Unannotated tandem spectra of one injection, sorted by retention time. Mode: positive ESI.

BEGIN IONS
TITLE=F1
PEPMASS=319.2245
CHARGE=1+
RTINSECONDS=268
300.268 100
319.224 75
301.271 41
102.896 3
287.198 3
124.019 3
END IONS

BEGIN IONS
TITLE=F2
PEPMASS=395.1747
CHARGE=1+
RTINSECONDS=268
98.097 100
311.117 49
182.154 14
312.120 6
99.100 4
57.070 2
395.171 2
107.086 1
214.027 1
95.086 1
329.197 1
294.089 1
195.099 1
96.081 1
85.065 1
121.101 1
END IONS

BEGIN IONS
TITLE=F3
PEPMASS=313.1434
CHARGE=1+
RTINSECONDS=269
229.086 100
253.122 38
295.131 18
255.101 17
230.088 10
267.138 9
210.121 9
57.070 8
280.109 8
277.122 8
225.127 8
249.127 7
235.111 7
71.086 7
254.125 7
209.117 6
252.115 6
237.092 5
218.868 3
223.076 3
60.045 3
121.065 3
201.054 3
95.086 3
298.122 3
238.096 3
111.044 3
270.126 2
END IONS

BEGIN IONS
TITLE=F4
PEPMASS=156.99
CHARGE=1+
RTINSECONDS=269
115.964 100
125.002 69
106.992 46
74.938 32
133.974 24
97.008 20
92.948 10
78.997 7
126.955 4
110.071 4
72.938 3
113.964 3
53.940 3
114.966 2
133.951 2
116.961 2
102.091 2
116.972 1
144.966 1
73.938 1
90.948 1
156.990 1
105.955 1
131.974 1
END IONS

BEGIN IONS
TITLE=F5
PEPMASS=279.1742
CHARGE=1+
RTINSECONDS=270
211.111 100
223.111 97
261.163 75
237.127 60
195.117 46
279.174 45
221.132 43
235.148 38
219.116 30
221.097 25
149.023 25
246.140 24
81.070 19
95.086 18
236.119 18
218.109 17
237.163 16
67.055 14
209.096 13
235.112 13
231.117 12
109.102 11
251.142 11
262.167 11
224.115 11
209.132 10
220.124 10
212.115 10
END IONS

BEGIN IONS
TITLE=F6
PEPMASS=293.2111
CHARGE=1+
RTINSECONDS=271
151.112 100
71.086 72
163.112 50
177.127 45
81.070 44
107.049 42
99.081 42
93.070 41
95.086 38
67.055 37
95.049 37
69.070 33
83.086 30
161.096 29
107.086 25
91.055 25
133.101 24
121.101 24
105.070 24
79.055 24
119.086 22
159.117 21
109.102 20
131.085 18
55.055 17
145.101 17
149.096 15
135.117 15
END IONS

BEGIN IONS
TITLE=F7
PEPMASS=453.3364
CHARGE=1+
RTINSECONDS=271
201.164 100
189.164 94
119.086 66
187.148 64
95.086 59
107.086 55
121.101 55
159.117 55
133.101 51
109.101 51
215.179 48
175.148 44
145.101 40
161.132 38
213.164 34
81.070 34
219.174 33
135.117 33
173.132 32
147.117 32
105.070 31
203.179 27
93.070 26
149.132 25
163.148 24
123.117 21
191.179 21
177.164 20
END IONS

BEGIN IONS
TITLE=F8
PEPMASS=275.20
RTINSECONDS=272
275.200 100
133.101 77
119.086 71
105.070 68
147.117 66
159.117 40
81.070 38
93.070 37
91.055 36
95.086 35
145.101 31
107.086 29
79.055 25
67.055 24
161.132 24
55.055 22
131.086 21
257.190 21
161.096 20
69.070 19
163.112 19
109.101 18
83.086 17
71.086 17
121.101 16
173.132 16
107.049 16
149.096 16
END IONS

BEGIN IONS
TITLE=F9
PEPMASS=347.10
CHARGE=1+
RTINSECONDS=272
331.075 100
313.066 99
330.069 85
347.102 50
282.048 44
288.058 38
316.053 36
314.069 33
332.079 31
312.060 15
285.071 13
317.056 12
283.050 11
289.060 10
281.044 8
287.055 7
224.150 5
329.065 5
301.065 4
254.053 4
286.073 3
135.044 3
315.047 3
284.065 2
114.092 2
302.071 1
97.992 1
333.079 1
END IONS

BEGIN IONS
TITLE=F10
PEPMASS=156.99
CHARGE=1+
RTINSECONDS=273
115.964 100
125.003 69
106.992 43
74.938 31
133.975 23
97.008 20
92.948 10
78.997 7
110.071 3
113.964 3
63.980 3
126.955 3
72.938 3
53.940 2
102.092 2
114.966 2
116.961 2
116.972 2
133.951 2
90.948 1
73.938 1
142.078 1
156.991 1
144.966 1
END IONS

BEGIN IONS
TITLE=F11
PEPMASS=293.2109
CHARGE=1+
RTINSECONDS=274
151.112 100
95.049 64
81.070 39
93.070 36
223.112 35
95.086 32
265.159 29
250.135 24
163.111 23
145.101 19
67.055 18
109.101 18
131.085 17
71.086 17
107.085 17
235.111 17
187.111 17
69.070 17
105.070 17
119.085 16
55.055 16
275.203 16
251.108 15
149.095 14
91.055 10
293.211 10
109.065 10
135.117 9
END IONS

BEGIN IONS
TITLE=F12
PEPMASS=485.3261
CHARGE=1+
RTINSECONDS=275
467.315 100
95.086 53
299.201 43
468.317 24
121.101 24
151.111 22
107.086 20
135.117 19
81.070 18
109.101 18
161.132 18
421.309 17
193.122 15
171.117 9
449.305 9
273.184 9
133.101 9
159.117 8
403.299 8
123.117 7
137.096 7
327.232 7
119.086 7
313.215 6
381.277 6
365.247 6
431.294 6
261.185 5
END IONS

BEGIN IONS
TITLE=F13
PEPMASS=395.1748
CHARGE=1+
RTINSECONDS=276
98.097 100
311.117 56
182.154 19
63.892 14
312.119 7
99.100 5
395.174 4
57.070 2
96.081 2
294.090 2
214.028 1
81.070 1
183.157 1
85.065 1
END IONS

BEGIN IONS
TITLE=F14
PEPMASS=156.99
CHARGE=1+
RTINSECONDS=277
115.964 100
125.002 64
106.992 43
74.938 30
133.974 25
97.008 19
92.948 10
78.997 6
110.071 4
126.955 4
72.938 3
113.964 3
53.940 3
114.966 2
102.092 2
133.951 2
116.961 1
73.938 1
156.990 1
116.972 1
144.966 1
134.972 1
132.976 1
151.960 1
90.948 1
END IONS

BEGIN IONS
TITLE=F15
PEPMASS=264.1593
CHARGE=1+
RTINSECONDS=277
123.044 100
166.050 99
95.049 24
149.023 23
57.070 16
264.159 13
111.044 11
167.053 8
124.047 5
93.034 4
END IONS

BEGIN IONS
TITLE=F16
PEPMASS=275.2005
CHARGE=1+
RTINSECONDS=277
133.101 100
275.200 81
105.070 74
119.086 69
147.117 66
91.054 44
81.070 42
145.101 33
95.086 28
67.055 28
173.132 26
55.055 22
121.101 22
69.070 21
131.085 14
107.086 14
159.116 14
257.191 13
83.086 13
93.070 11
109.101 11
163.111 10
164.070 10
191.143 9
117.070 8
149.132 8
149.096 8
157.102 7
END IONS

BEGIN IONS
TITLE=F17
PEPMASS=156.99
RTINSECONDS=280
115.964 100
125.002 61
106.992 39
74.938 30
133.974 26
97.008 18
92.948 10
78.997 6
113.964 3
110.071 3
72.938 3
126.955 2
116.961 2
114.967 2
53.940 2
133.951 2
102.092 1
116.972 1
156.991 1
73.938 1
134.971 1
148.018 1
110.959 1
END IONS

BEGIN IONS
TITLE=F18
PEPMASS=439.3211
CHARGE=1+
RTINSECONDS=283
137.096 100
135.080 64
109.101 44
133.101 43
121.101 39
149.095 38
107.086 37
95.086 34
85.065 29
161.132 27
173.132 26
149.133 24
64.944 24
203.143 23
187.148 23
421.311 22
119.086 21
81.070 20
145.100 20
147.117 19
64.940 14
185.132 12
135.117 12
105.070 11
201.163 11
171.116 11
159.116 10
111.080 10
END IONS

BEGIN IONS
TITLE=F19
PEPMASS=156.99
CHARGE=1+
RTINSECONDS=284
115.964 100
125.002 61
106.992 39
74.938 32
133.975 23
97.008 18
92.948 11
78.997 6
110.072 3
72.938 3
126.955 2
113.964 2
53.940 2
114.967 2
102.092 2
134.972 1
116.972 1
73.938 1
133.951 1
116.960 1
148.018 1
156.990 1
131.974 1
90.948 1
END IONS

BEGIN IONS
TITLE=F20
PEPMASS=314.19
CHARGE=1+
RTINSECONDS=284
198.104 100
197.096 37
199.111 31
183.080 26
200.119 26
281.153 21
263.143 20
213.127 17
185.096 15
211.111 14
212.119 14
237.127 11
223.111 9
225.127 9
209.095 9
173.096 9
314.187 8
158.073 8
251.141 7
239.143 7
187.111 7
218.868 6
224.119 6
85.065 6
215.105 5
201.126 5
248.118 4
215.142 4
END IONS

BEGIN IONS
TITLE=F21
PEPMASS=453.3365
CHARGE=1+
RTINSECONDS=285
161.132 100
121.101 98
95.086 98
229.195 74
107.086 53
119.086 53
189.164 52
175.148 45
201.164 43
109.101 41
159.117 41
187.149 36
147.117 33
173.132 32
135.117 32
133.101 31
207.137 28
215.179 24
145.101 24
407.331 24
81.070 23
123.117 23
213.163 21
199.148 20
105.070 18
149.132 17
177.163 17
93.070 16
END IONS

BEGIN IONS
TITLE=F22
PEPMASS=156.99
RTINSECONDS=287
115.964 100
125.002 56
106.992 36
74.938 30
133.975 25
97.008 14
92.948 10
78.997 6
110.071 3
72.938 3
126.955 3
114.965 2
113.964 2
116.961 2
53.940 2
116.972 2
133.951 1
156.991 1
102.091 1
134.973 1
142.078 1
130.008 1
END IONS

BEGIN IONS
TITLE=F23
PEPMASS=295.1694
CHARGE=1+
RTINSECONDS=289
223.111 100
277.159 29
211.112 27
235.111 26
81.070 19
295.168 17
107.086 16
121.101 15
253.122 15
119.085 14
224.115 14
218.868 14
195.117 14
57.070 14
67.055 13
95.086 9
69.070 8
55.055 8
93.070 8
109.101 8
252.114 8
71.086 7
135.117 7
83.086 7
97.102 7
101.024 6
79.055 6
95.050 6
END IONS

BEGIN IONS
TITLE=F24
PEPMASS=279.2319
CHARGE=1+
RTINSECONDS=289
81.070 100
95.086 79
67.055 71
149.023 62
109.101 43
211.111 32
223.111 26
69.070 23
107.086 22
135.117 20
93.070 18
123.117 18
261.164 18
237.128 16
121.101 15
195.117 14
83.086 13
79.055 12
149.133 12
57.070 11
219.057 11
71.086 11
55.055 10
236.119 9
221.132 9
250.135 9
137.132 9
145.101 9
END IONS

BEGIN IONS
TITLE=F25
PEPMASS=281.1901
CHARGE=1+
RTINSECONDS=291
225.127 100
211.112 98
281.190 98
239.143 54
199.112 51
173.096 47
197.096 46
95.086 43
187.112 29
109.101 27
107.086 26
135.081 22
161.096 21
197.132 21
185.096 19
238.135 17
226.132 16
147.081 16
83.086 16
69.070 16
133.101 15
252.150 15
212.117 14
213.127 13
81.070 12
121.101 12
55.055 12
253.158 12
END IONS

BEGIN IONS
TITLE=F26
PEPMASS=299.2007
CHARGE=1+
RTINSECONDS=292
199.112 100
147.080 83
213.127 66
211.112 57
201.127 44
173.096 41
187.112 40
299.201 36
225.127 31
281.190 28
239.143 18
184.088 16
185.096 15
197.096 14
57.071 14
83.086 14
85.065 13
195.117 13
200.115 13
161.096 12
81.070 11
55.055 11
145.065 10
215.143 10
159.080 10
241.159 10
99.081 9
212.115 9
END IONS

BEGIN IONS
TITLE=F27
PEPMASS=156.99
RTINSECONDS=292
115.964 100
125.003 50
106.992 32
74.938 30
133.975 23
97.008 15
92.948 10
78.997 5
110.071 3
113.964 2
72.938 2
126.955 2
116.961 2
114.965 2
116.972 2
53.940 2
102.092 1
133.951 1
73.938 1
131.974 1
END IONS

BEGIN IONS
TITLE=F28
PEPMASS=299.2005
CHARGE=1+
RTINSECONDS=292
199.112 100
147.080 81
213.127 51
211.112 41
173.096 38
187.112 36
201.128 33
200.115 32
225.127 22
281.189 20
299.202 19
184.088 17
214.131 17
57.071 16
148.084 16
185.095 14
212.115 14
197.096 14
161.096 13
81.070 13
109.101 13
83.086 13
188.115 12
215.143 12
171.080 12
174.099 12
85.065 12
159.081 10
END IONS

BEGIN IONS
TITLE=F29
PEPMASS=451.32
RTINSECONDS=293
95.086 100
173.132 57
161.132 45
121.101 44
107.086 38
159.117 36
451.322 31
405.315 31
109.101 28
311.236 27
147.117 24
135.117 23
175.148 20
187.148 20
171.117 20
81.070 19
227.179 19
211.148 18
133.101 18
123.117 16
119.086 16
185.132 16
93.070 16
213.164 15
157.101 14
245.190 13
145.101 12
137.096 11
END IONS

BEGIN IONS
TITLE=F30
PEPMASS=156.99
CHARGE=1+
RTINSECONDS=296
115.964 100
125.003 52
106.992 34
74.938 30
133.975 23
97.008 16
92.948 10
78.997 6
110.071 3
72.938 2
113.964 2
126.955 2
114.967 2
156.990 2
116.972 2
116.960 1
53.940 1
102.092 1
90.948 1
75.936 1
END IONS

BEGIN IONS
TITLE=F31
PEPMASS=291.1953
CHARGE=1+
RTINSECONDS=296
71.086 100
99.081 73
193.122 32
151.112 26
95.049 21
175.112 20
95.086 19
291.194 18
177.091 17
107.085 17
245.189 16
107.049 15
81.070 12
93.070 11
131.085 11
149.096 10
105.070 10
179.107 9
67.055 8
145.101 8
79.055 8
119.085 8
133.101 8
135.081 8
161.096 8
91.055 7
157.101 7
141.091 7
END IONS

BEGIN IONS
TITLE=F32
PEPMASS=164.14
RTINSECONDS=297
164.143 100
113.964 68
131.974 20
72.938 17
90.948 9
107.086 3
100.024 2
133.953 2
121.101 2
55.935 2
114.965 2
140.972 2
81.070 2
93.070 2
71.930 2
115.943 1
123.955 1
84.960 1
95.086 1
154.990 1
99.948 1
109.101 1
119.085 1
135.080 1
147.116 1
82.014 1
END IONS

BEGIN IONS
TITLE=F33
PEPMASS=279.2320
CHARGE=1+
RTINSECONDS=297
81.070 100
95.086 81
67.055 65
149.023 48
109.101 41
69.070 30
93.070 30
107.086 23
79.055 21
223.112 20
121.101 19
211.112 18
83.086 18
57.071 17
123.117 15
135.117 14
55.055 13
237.127 13
279.231 11
137.132 11
71.086 10
147.116 10
261.163 10
195.116 9
149.132 9
97.101 9
91.054 8
221.132 8
END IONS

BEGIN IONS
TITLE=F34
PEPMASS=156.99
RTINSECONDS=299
115.964 100
125.002 50
106.992 33
74.938 30
133.974 24
97.008 15
92.948 11
78.997 5
110.071 2
113.964 2
116.972 2
126.955 2
72.938 2
114.967 2
116.960 2
102.092 2
156.990 1
73.938 1
133.951 1
53.940 1
END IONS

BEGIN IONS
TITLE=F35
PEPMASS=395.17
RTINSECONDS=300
98.097 100
311.117 53
197.201 21
182.154 15
377.353 9
312.119 6
395.174 3
99.100 3
294.091 3
57.070 2
198.203 2
95.086 1
329.196 1
85.065 1
96.081 1
109.101 1
END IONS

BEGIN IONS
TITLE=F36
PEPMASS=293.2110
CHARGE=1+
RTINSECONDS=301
293.210 100
95.049 96
151.112 79
95.086 45
163.111 38
81.070 31
107.086 28
137.096 26
55.055 25
109.101 24
93.070 24
83.086 23
67.055 23
149.096 22
145.101 19
121.101 18
105.070 17
119.085 17
131.085 17
91.054 17
155.107 16
79.055 16
133.101 16
69.070 16
71.086 15
97.101 14
123.081 13
278.130 10
END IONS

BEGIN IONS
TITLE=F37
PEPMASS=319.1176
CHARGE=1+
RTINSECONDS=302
289.070 100
304.093 95
262.083 93
303.086 32
301.107 23
286.083 20
247.060 18
271.060 16
270.088 16
261.075 15
276.099 12
290.074 11
305.096 11
263.087 10
246.088 8
274.083 6
288.062 5
277.106 5
255.065 4
258.088 4
274.047 4
259.095 3
243.065 3
302.111 3
287.087 3
247.095 3
257.081 3
260.068 3
END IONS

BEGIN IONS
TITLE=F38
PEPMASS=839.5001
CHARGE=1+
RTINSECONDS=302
839.499 100
518.294 39
811.503 24
632.374 17
601.330 14
645.394 12
573.339 10
812.505 9
712.436 8
519.298 7
627.385 6
633.373 5
602.337 3
741.425 2
646.399 2
395.228 2
713.438 2
585.334 2
309.191 1
408.258 1
472.291 1
574.344 1
296.158 1
628.387 1
698.384 1
561.341 1
684.413 1
514.298 1
END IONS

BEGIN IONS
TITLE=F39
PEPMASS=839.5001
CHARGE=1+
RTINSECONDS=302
839.499 100
518.295 61
811.503 29
632.375 29
812.507 25
519.298 24
645.395 15
633.379 14
573.338 13
601.331 13
712.438 10
646.399 9
627.385 9
602.336 8
713.438 7
574.340 6
472.288 6
813.512 6
628.386 5
309.191 4
585.343 4
395.226 2
504.318 2
372.227 2
408.258 2
296.158 2
520.300 2
377.218 2
END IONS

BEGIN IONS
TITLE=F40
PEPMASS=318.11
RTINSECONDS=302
304.093 100
289.070 98
262.083 93
303.086 87
301.107 24
286.083 22
271.060 16
261.075 16
270.088 16
247.060 16
288.063 14
276.099 12
246.088 9
274.083 6
260.067 6
318.109 6
285.075 5
255.065 5
259.096 5
277.107 4
228.077 3
257.081 3
274.047 3
243.065 3
233.080 3
243.102 2
203.071 2
60.045 2
END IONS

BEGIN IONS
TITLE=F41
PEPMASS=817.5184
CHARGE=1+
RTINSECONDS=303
100.112 100
407.265 12
308.197 10
256.165 10
336.192 7
128.107 4
435.257 4
156.102 3
101.116 3
129.066 3
84.081 3
225.123 2
436.255 2
383.265 2
408.268 2
100.040 2
58.066 1
464.253 1
END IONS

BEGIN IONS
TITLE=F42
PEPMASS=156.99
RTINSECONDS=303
115.964 100
125.003 47
106.992 29
74.938 29
133.975 25
97.008 13
92.948 10
78.997 5
110.072 3
72.938 2
116.972 2
113.964 2
114.967 1
116.960 1
156.990 1
102.092 1
126.956 1
134.972 1
75.936 1
END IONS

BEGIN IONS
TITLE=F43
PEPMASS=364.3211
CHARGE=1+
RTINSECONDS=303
91.055 100
256.263 51
272.258 34
364.321 24
242.248 13
88.076 8
257.266 6
118.086 6
102.092 5
92.058 4
273.262 4
254.248 3
86.060 3
212.237 2
70.066 2
104.071 2
57.070 2
243.252 2
125.096 1
71.086 1
END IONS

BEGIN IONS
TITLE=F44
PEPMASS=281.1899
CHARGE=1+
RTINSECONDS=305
211.111 100
83.086 11
212.115 11
55.055 9
225.127 6
281.189 5
183.116 2
69.070 2
196.087 2
95.086 2
81.070 2
197.096 1
239.142 1
238.134 1
67.055 1
END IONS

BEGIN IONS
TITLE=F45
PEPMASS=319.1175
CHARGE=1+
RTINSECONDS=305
289.070 100
304.093 100
262.083 91
303.086 23
301.106 22
286.083 21
247.060 18
270.088 16
271.060 16
261.076 12
305.097 12
276.100 12
60.045 12
270.279 11
246.089 10
290.074 10
263.087 9
274.083 5
277.106 4
259.096 4
271.090 2
288.062 2
271.281 2
74.061 2
95.086 2
255.066 2
287.086 2
274.048 2
END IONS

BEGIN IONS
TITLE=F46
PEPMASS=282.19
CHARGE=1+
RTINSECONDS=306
211.111 100
212.115 27
83.086 11
55.055 10
225.127 5
183.117 2
196.088 2
226.131 2
213.117 2
69.070 2
231.900 2
282.192 2
197.096 1
239.142 1
236.878 1
END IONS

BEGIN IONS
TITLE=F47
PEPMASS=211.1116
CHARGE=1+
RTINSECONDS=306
211.112 100
196.088 21
181.064 7
183.117 5
168.093 4
193.101 4
197.093 2
195.080 2
155.085 2
119.957 2
169.100 1
81.070 1
182.068 1
81.034 1
167.085 1
178.078 1
END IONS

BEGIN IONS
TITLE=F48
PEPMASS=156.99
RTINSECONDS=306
115.964 100
125.003 46
74.938 30
106.992 29
133.975 23
97.008 13
92.948 11
78.997 5
110.071 3
72.938 2
113.964 2
116.972 2
114.965 2
116.960 2
126.956 1
102.091 1
110.959 1
142.078 1
156.990 1
END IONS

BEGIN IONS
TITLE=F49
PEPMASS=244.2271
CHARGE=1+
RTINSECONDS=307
62.061 100
57.071 16
227.200 11
71.086 9
95.086 9
85.102 7
109.101 6
226.217 5
116.972 5
210.883 4
81.070 3
233.900 3
238.879 3
83.086 3
228.896 3
67.055 2
183.175 2
173.132 2
115.964 2
69.070 2
145.101 1
55.055 1
227.180 1
123.117 1
63.064 1
END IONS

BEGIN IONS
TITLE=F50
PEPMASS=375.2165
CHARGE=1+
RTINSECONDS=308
267.174 100
342.218 34
197.096 18
268.178 14
188.120 13
282.197 10
239.144 9
211.112 8
173.096 7
163.076 5
225.126 5
121.101 4
253.159 3
160.088 3
95.086 3
343.223 3
214.134 3
375.212 3
294.241 3
254.251 2
213.128 2
107.086 2
161.095 2
109.102 2
69.070 2
212.118 2
108.135 2
216.119 2
END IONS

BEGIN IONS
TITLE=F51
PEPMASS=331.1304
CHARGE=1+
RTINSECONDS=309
316.106 100
317.110 39
331.130 33
301.083 29
302.086 9
95.086 8
81.070 3
285.853 3
133.101 3
55.055 3
93.070 2
121.101 2
69.070 2
109.101 2
313.119 2
105.070 2
107.085 2
147.116 1
71.050 1
97.101 1
309.023 1
END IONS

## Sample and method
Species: Euphorbiaceae
Acquired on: Q-Exactive Plus
Preparation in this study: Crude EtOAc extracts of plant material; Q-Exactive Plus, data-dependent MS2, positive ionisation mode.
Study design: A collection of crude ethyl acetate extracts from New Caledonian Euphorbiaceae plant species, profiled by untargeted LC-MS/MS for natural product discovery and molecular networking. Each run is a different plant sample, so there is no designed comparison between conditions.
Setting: New Caledonia
Material: plant crude extract
Method: Q-Exactive Plus, ddMS2, positive mode
Extract: ethyl acetate
Study: New Caledonian Euphorbiaceae part1
Repository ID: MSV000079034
